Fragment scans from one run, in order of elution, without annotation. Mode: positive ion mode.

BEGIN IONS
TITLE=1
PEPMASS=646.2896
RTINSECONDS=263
552.225 687
553.238 220
554.247 999
555.254 335
556.245 151
570.238 350
572.256 672
573.213 146
573.268 128
644.007 152
END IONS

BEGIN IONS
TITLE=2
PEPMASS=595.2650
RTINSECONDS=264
536.231 122
537.237 71
552.224 257
553.248 60
554.241 999
555.251 362
556.261 60
570.239 144
572.253 312
573.257 82
END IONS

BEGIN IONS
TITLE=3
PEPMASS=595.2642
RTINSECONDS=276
415.503 67
502.248 74
536.241 65
552.221 220
554.244 999
555.249 257
556.242 90
571.250 71
572.256 360
573.256 67
END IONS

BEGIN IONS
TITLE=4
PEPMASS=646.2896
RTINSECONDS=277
536.219 17
554.244 999
555.250 118
556.247 40
557.239 19
560.259 34
570.225 18
572.248 177
573.259 49
644.009 27
END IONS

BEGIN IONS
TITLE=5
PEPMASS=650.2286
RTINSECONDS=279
554.243 999
555.247 325
556.246 108
557.243 24
558.248 13
560.252 19
572.255 151
573.260 45
574.261 20
END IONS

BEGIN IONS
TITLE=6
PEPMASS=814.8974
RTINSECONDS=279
462.266 218
463.269 137
480.282 193
516.296 127
520.264 291
538.276 999
539.280 409
540.278 139
560.267 176
814.896 173
END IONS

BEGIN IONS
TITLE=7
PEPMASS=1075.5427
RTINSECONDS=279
462.272 344
480.273 215
498.286 300
538.280 701
539.282 294
560.262 999
561.266 291
1053.542 215
1055.564 144
1075.542 209
END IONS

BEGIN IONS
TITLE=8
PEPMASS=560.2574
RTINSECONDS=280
337.252 34
506.230 26
516.179 24
524.235 49
534.200 22
554.244 168
555.254 52
557.252 26
558.246 50
560.260 999
END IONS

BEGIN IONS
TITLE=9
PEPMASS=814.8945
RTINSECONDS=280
462.270 116
480.275 177
498.288 88
516.300 95
520.271 126
538.279 999
539.279 203
540.281 90
554.246 129
814.902 90
END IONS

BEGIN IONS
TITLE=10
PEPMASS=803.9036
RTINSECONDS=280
462.266 999
463.266 278
480.276 814
481.279 165
498.289 620
499.288 250
516.294 308
538.278 736
554.250 158
560.267 317
END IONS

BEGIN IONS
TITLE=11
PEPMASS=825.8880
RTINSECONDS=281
462.266 235
538.278 530
539.287 99
554.252 207
560.259 999
561.265 449
822.893 193
823.389 192
823.879 161
824.355 111
END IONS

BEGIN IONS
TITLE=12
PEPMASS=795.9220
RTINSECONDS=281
462.264 999
463.270 332
480.278 587
481.276 290
498.289 560
516.298 268
520.269 158
538.279 928
539.276 246
540.281 197
END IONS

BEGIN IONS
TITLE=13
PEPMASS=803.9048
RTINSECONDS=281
462.268 999
463.268 521
480.278 773
481.279 276
498.287 641
499.285 271
516.295 441
538.279 913
539.283 267
554.242 371
END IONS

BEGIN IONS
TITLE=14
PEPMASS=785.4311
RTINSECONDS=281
462.264 999
463.256 172
464.276 105
480.272 470
481.281 144
498.289 285
516.293 170
538.279 807
539.278 179
560.266 106
END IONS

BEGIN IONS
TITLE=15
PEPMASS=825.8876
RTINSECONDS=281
462.266 99
538.279 530
539.282 185
554.257 259
560.261 999
561.264 462
822.873 214
823.386 230
823.917 137
824.375 168
END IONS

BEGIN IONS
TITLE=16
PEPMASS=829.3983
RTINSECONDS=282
480.286 64
538.283 239
554.246 138
560.259 999
561.267 374
562.253 85
688.691 61
825.888 75
826.915 77
829.402 80
END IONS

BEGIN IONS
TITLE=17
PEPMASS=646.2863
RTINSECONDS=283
554.242 999
555.249 160
556.241 70
557.242 30
558.239 12
560.260 26
572.255 102
573.257 36
574.254 14
644.008 15
END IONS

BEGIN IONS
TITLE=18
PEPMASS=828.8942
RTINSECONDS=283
462.259 119
480.281 67
538.288 111
554.250 85
560.262 999
561.268 282
562.260 189
782.831 65
825.377 65
826.410 65
END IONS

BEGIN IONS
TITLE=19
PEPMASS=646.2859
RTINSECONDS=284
552.228 15
554.244 999
555.245 141
556.241 45
557.237 19
560.251 23
561.249 12
572.254 121
612.211 12
644.019 13
END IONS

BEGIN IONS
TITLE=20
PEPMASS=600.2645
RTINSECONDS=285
235.125 50
375.169 71
538.265 58
554.248 999
554.756 143
555.242 183
556.233 49
563.255 61
572.249 64
576.248 61
END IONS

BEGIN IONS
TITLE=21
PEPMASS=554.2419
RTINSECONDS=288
148.007 41
413.263 15
500.208 33
501.221 13
502.261 24
518.222 50
536.232 131
537.239 41
538.231 21
554.244 999
END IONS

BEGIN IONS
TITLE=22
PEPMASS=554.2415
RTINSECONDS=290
148.003 37
484.246 15
500.218 36
518.214 38
520.273 21
536.233 137
537.238 48
538.234 25
552.222 31
554.246 999
END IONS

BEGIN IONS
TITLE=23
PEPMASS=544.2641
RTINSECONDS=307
150.966 64
301.891 63
325.847 51
356.796 52
424.973 62
480.501 50
536.244 56
538.254 117
542.239 95
544.269 999
END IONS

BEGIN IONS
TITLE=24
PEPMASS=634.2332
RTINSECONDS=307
107.090 66
126.096 52
453.836 54
459.960 70
520.223 66
538.248 999
539.255 306
540.250 81
556.260 260
558.264 91
END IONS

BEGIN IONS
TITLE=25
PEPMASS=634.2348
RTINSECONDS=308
337.917 64
446.758 60
450.095 63
502.231 66
538.251 999
539.255 340
540.247 67
556.264 293
557.282 67
558.263 97
END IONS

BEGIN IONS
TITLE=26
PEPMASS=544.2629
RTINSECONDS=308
148.002 81
362.882 54
424.973 55
480.489 56
497.349 54
498.512 68
502.731 71
508.749 58
538.248 87
544.266 999
END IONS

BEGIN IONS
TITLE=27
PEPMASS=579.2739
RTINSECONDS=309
431.281 97
447.247 99
465.247 150
483.253 100
536.235 128
538.246 999
539.257 124
540.243 157
556.261 360
557.257 147
END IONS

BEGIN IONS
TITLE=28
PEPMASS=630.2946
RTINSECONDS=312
154.024 72
504.216 74
510.253 72
538.250 999
539.257 179
540.253 140
556.260 228
557.265 102
579.270 82
599.195 65
END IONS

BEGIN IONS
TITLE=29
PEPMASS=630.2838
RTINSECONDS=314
164.025 55
469.395 70
485.968 60
538.250 999
539.244 126
540.261 73
556.257 144
556.289 114
557.272 72
599.212 58
END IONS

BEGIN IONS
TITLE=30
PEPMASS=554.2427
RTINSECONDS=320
123.053 71
148.008 126
184.074 74
317.388 61
319.833 86
370.878 98
518.197 86
536.237 262
552.226 75
554.242 999
END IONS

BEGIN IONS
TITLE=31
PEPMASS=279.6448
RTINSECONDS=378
86.102 214
104.109 136
125.003 283
128.993 126
180.958 137
181.026 125
184.074 999
190.964 385
216.979 169
240.097 213
END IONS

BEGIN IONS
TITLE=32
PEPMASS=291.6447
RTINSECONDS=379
86.102 102
125.003 185
181.019 139
184.075 999
190.965 184
198.968 108
216.979 322
228.976 216
240.100 182
246.986 121
END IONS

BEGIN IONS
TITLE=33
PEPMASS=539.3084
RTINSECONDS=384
86.103 39
104.111 863
146.984 127
184.074 150
337.279 34
483.247 999
484.242 129
497.190 38
520.337 54
539.310 37
END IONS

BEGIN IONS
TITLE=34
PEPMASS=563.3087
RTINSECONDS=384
104.111 796
105.118 35
146.983 35
184.073 146
361.271 63
507.246 999
508.247 132
521.196 39
551.329 40
563.306 60
END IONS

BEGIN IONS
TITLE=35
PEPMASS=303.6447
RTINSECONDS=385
104.112 345
125.003 204
149.013 120
181.027 103
184.074 999
190.964 252
198.968 148
216.979 289
228.978 238
240.098 122
END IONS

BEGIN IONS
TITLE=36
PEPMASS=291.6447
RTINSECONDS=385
86.102 119
104.113 414
112.992 157
131.005 138
149.014 124
184.074 999
190.962 267
198.971 194
216.980 218
228.978 169
END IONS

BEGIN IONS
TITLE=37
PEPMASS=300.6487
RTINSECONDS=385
86.101 199
104.112 237
125.005 136
154.949 104
184.073 999
198.968 95
201.020 100
215.041 118
216.981 223
240.097 139
END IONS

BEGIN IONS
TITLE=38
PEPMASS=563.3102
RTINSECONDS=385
86.101 91
104.111 877
146.980 83
184.070 198
240.094 63
361.274 59
383.255 52
480.490 44
507.249 999
508.244 149
END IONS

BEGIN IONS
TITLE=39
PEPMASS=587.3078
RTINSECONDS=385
86.104 97
104.111 999
146.983 98
184.079 213
497.190 119
498.192 137
503.210 81
531.251 837
532.245 128
568.338 88
END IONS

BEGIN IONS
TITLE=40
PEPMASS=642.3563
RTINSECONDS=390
94.073 96
122.064 194
135.004 127
140.071 132
152.072 225
188.093 513
294.067 136
339.290 999
340.292 217
558.316 212
END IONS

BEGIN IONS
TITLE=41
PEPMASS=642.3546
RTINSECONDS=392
140.079 121
152.068 134
184.070 130
188.095 254
206.102 173
276.056 103
339.287 999
340.291 207
540.301 112
558.323 97
END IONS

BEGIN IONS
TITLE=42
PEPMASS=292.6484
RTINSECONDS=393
104.112 327
149.010 278
154.942 390
172.956 312
184.076 999
190.964 965
208.972 312
228.978 511
230.998 338
246.983 409
END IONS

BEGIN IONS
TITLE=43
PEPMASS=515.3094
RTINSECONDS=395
86.102 37
104.111 603
146.986 74
240.099 37
313.272 74
459.246 999
460.252 69
478.324 77
479.327 20
515.314 31
END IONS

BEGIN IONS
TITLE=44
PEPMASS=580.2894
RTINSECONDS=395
104.111 999
184.072 91
216.977 200
273.008 98
437.196 168
449.190 80
468.204 81
478.261 272
534.285 199
580.295 126
END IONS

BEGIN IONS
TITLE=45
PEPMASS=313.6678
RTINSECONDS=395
104.110 487
131.005 219
149.015 324
163.017 148
167.022 121
184.075 999
216.977 211
228.977 519
254.992 159
258.035 115
END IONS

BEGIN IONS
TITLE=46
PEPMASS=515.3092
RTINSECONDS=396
86.103 31
104.111 572
146.985 60
240.100 24
313.272 95
459.246 999
460.248 69
478.260 22
478.326 71
515.312 29
END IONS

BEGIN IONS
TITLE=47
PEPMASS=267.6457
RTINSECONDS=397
104.112 525
125.004 101
136.933 163
149.012 285
167.021 102
172.948 122
180.960 136
184.075 999
190.962 321
216.977 287
END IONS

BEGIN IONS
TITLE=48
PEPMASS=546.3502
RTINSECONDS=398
86.102 63
104.111 149
135.121 70
146.985 394
184.075 999
185.076 65
206.055 31
339.288 136
485.259 109
546.345 31
END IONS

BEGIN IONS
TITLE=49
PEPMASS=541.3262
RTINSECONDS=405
86.102 79
104.112 859
105.115 57
146.983 102
184.073 51
339.293 39
483.249 42
485.262 999
486.277 40
504.285 35
END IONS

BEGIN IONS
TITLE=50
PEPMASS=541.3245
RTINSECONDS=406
104.112 648
146.982 97
184.075 131
240.101 39
339.288 52
480.489 66
485.261 999
486.262 168
504.341 61
505.348 33
END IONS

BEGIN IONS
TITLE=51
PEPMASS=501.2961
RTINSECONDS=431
146.002 137
193.996 66
195.000 100
239.276 62
245.931 62
341.298 186
361.279 83
443.257 104
461.265 999
462.267 112
END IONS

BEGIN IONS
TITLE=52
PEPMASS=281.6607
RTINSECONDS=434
104.112 403
112.996 193
131.004 157
149.018 273
184.074 999
190.962 258
198.966 154
216.980 485
228.975 178
246.988 143
END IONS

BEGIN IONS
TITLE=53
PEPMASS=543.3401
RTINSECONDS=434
86.102 46
104.111 738
105.109 26
146.985 68
341.305 35
487.276 999
488.279 88
506.354 49
507.358 23
543.338 22
END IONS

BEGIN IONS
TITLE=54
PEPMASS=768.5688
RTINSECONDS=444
86.102 46
123.122 70
146.984 101
184.075 999
185.075 101
296.149 51
478.322 49
527.328 47
627.547 125
709.470 49
END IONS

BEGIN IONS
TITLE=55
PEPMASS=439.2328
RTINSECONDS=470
93.075 62
123.042 62
237.913 67
247.120 62
319.191 486
320.194 72
337.164 75
337.204 999
338.206 285
355.216 204
END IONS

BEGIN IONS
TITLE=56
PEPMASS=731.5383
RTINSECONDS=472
184.074 485
185.081 14
186.080 13
337.200 12
377.264 999
378.267 187
379.271 35
END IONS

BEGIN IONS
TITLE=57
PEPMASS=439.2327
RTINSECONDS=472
155.008 48
158.108 40
239.091 45
251.127 38
319.193 184
337.202 999
338.210 198
339.218 85
355.215 104
356.221 48
END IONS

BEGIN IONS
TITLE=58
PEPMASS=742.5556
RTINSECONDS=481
107.092 54
137.059 67
146.984 151
172.108 50
184.073 999
267.268 47
269.129 51
444.270 51
600.494 67
603.541 117
END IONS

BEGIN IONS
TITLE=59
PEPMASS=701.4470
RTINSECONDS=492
184.075 274
373.209 999
374.212 218
375.220 19
END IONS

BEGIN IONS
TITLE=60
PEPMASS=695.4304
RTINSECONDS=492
141.176 28
181.082 24
184.074 730
185.081 56
263.116 23
367.149 69
367.193 999
368.196 225
369.209 23
385.208 35
END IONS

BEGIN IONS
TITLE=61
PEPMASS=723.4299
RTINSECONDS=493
146.988 65
184.074 999
185.074 112
359.984 40
373.209 529
374.212 139
405.300 35
541.481 36
546.339 38
721.393 41
END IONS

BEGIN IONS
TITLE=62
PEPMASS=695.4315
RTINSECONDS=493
179.068 55
184.073 999
185.079 49
363.217 100
365.156 64
367.192 643
368.195 282
373.202 50
385.182 69
385.209 49
END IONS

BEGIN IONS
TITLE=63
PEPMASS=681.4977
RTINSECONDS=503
86.103 20
121.107 20
184.076 309
185.078 30
233.115 21
297.103 21
309.124 20
325.210 999
326.213 257
379.281 39
END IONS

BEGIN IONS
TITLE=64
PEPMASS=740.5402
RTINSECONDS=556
146.982 90
147.102 114
184.075 999
237.109 66
535.504 56
599.497 180
600.508 60
681.486 258
682.478 76
740.544 162
END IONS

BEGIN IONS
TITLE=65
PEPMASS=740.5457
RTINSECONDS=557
85.070 51
146.986 78
184.074 999
535.491 52
559.484 54
599.495 78
603.523 151
681.481 175
682.483 57
740.550 104
END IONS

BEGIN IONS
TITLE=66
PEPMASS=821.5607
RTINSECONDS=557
133.088 144
146.986 88
184.074 999
185.077 163
281.056 61
379.224 56
641.533 63
649.485 67
753.584 59
767.496 67
END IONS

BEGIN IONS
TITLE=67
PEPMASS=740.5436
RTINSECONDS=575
146.982 80
184.076 999
267.120 74
351.177 108
370.186 60
599.498 177
600.493 96
603.543 87
681.481 134
682.476 64
END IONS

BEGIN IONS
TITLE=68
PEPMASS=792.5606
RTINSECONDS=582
135.120 77
146.983 81
184.075 999
185.076 117
211.147 84
649.522 488
650.529 163
651.522 117
731.496 130
790.578 95
END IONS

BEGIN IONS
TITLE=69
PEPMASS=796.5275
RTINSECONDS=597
147.106 80
158.964 86
164.010 119
181.065 55
184.074 999
185.071 55
220.010 58
403.337 55
725.544 61
796.527 144
END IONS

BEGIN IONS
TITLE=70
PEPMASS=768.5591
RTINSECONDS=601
179.063 100
184.075 999
185.072 109
362.920 108
623.499 91
627.537 180
629.548 172
707.475 180
765.544 102
766.570 100
END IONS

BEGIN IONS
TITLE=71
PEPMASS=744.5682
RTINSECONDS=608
86.102 119
138.982 71
184.074 999
234.085 74
270.982 172
373.192 87
376.210 146
377.226 127
474.939 75
603.536 70
END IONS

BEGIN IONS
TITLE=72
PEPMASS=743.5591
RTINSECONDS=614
135.004 100
184.074 999
197.074 74
200.953 102
226.954 104
313.283 96
337.270 76
373.203 89
603.532 72
740.558 73
END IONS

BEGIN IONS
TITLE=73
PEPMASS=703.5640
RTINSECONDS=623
121.108 46
135.117 63
184.074 999
185.075 50
226.951 255
339.290 365
340.283 60
364.254 57
365.269 48
703.554 46
END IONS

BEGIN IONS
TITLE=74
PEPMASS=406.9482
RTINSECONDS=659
135.005 999
136.012 99
147.107 60
193.091 80
195.101 64
237.111 128
273.039 69
292.127 73
335.163 66
405.192 64
END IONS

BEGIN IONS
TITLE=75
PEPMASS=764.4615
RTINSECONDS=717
90.981 213
99.097 67
101.076 105
158.930 77
158.967 999
184.075 776
226.950 549
270.971 73
388.211 76
561.503 76
END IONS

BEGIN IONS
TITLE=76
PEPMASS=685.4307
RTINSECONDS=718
560.492 9
685.432 999
END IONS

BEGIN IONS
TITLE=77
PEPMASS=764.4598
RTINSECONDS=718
90.980 181
97.063 57
101.078 268
104.112 59
158.966 848
184.074 471
226.951 999
289.013 55
356.065 49
361.256 46
END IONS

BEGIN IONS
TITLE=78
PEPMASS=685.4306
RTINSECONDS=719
685.433 999
END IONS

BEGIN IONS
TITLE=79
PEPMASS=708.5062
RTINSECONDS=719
495.265 688
496.266 134
551.326 669
552.330 313
553.332 132
607.391 999
608.395 233
663.449 606
664.453 272
665.458 153
END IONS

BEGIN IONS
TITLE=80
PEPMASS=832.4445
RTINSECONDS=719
86.102 55
158.965 201
173.077 57
184.072 54
226.951 999
227.957 56
294.936 51
295.151 40
560.497 137
773.534 38
END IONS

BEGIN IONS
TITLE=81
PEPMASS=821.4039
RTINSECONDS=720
184.072 76
281.132 73
560.505 67
685.352 80
685.435 999
686.440 381
687.437 153
697.491 69
756.450 63
756.535 75
END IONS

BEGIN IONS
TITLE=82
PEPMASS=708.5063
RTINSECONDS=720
439.199 110
495.263 643
496.267 195
551.326 957
552.328 412
607.389 999
608.389 394
609.393 87
663.452 654
664.453 258
END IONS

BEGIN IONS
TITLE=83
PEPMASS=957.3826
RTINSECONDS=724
226.951 999
291.116 143
293.133 420
294.139 127
295.113 133
295.147 914
296.159 268
297.127 241
297.156 133
685.436 181
END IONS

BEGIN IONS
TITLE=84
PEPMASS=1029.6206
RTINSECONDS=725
193.082 133
226.951 390
237.111 125
365.143 290
365.195 337
367.168 999
367.208 185
369.185 310
370.184 142
685.418 158
END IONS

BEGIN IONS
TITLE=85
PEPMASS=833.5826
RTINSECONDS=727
146.983 114
158.967 108
164.083 95
184.076 82
226.952 999
560.507 134
649.512 124
650.518 94
774.505 69
833.592 140
END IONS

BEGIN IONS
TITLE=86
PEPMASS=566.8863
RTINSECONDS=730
123.045 71
135.004 70
158.963 256
226.950 999
227.961 68
265.141 75
295.155 85
297.993 87
362.922 150
565.332 90
END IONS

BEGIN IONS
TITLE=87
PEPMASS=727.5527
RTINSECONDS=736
164.013 39
181.084 40
209.080 44
359.215 55
391.202 37
685.433 999
686.433 570
687.429 137
725.573 40
727.551 53
END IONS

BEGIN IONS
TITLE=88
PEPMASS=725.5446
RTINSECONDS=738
149.007 73
169.091 50
223.097 41
226.955 77
237.107 52
277.140 39
681.489 39
685.434 999
686.436 485
687.459 91
END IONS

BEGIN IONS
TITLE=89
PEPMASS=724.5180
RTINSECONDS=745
119.014 80
132.990 91
158.961 98
164.011 201
355.190 80
589.430 88
589.472 85
589.512 93
685.436 999
686.445 413
END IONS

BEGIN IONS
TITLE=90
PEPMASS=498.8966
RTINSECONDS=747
158.966 758
189.011 71
209.119 71
219.103 88
226.950 999
239.125 97
253.102 121
324.143 96
369.181 72
497.235 109
END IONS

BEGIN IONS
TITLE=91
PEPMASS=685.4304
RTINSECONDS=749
90.980 36
123.046 60
181.083 37
195.102 49
237.121 46
251.123 36
309.133 45
615.487 325
616.499 131
685.432 999
END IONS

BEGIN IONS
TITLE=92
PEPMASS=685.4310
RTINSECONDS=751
175.033 47
195.041 31
195.096 39
275.006 32
323.139 34
615.498 217
616.490 87
618.517 44
683.468 41
685.436 999
END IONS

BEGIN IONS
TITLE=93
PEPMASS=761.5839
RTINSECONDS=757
123.046 65
146.984 91
184.073 999
185.078 112
226.951 119
231.063 65
270.978 124
331.185 92
335.177 74
691.531 88
END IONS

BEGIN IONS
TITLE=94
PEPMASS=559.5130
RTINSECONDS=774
135.005 129
137.062 53
175.032 100
176.067 59
181.088 77
195.102 63
226.953 59
311.144 46
557.444 73
559.514 999
END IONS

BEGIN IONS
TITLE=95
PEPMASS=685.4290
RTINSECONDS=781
115.085 63
139.040 61
152.041 62
181.085 65
226.961 68
253.140 101
255.088 67
265.134 70
615.493 73
685.437 999
END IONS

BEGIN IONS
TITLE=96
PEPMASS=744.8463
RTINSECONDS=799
123.057 81
184.077 355
200.954 999
226.954 256
268.937 122
270.970 83
336.928 608
404.918 159
472.904 267
682.486 84
END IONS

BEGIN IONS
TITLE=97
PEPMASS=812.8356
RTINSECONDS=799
158.968 111
184.075 999
185.082 91
200.952 123
207.999 68
226.952 166
336.927 149
362.927 58
404.918 91
472.887 57
END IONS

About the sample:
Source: Mus musculus
Instrument: maXis 4G
This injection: treatment: PLT bile acid gavage; extract: methanol-water (7:3); material: gallbladder
Dataset: Bile acids gavage experiment
Keywords: bile acids, mice
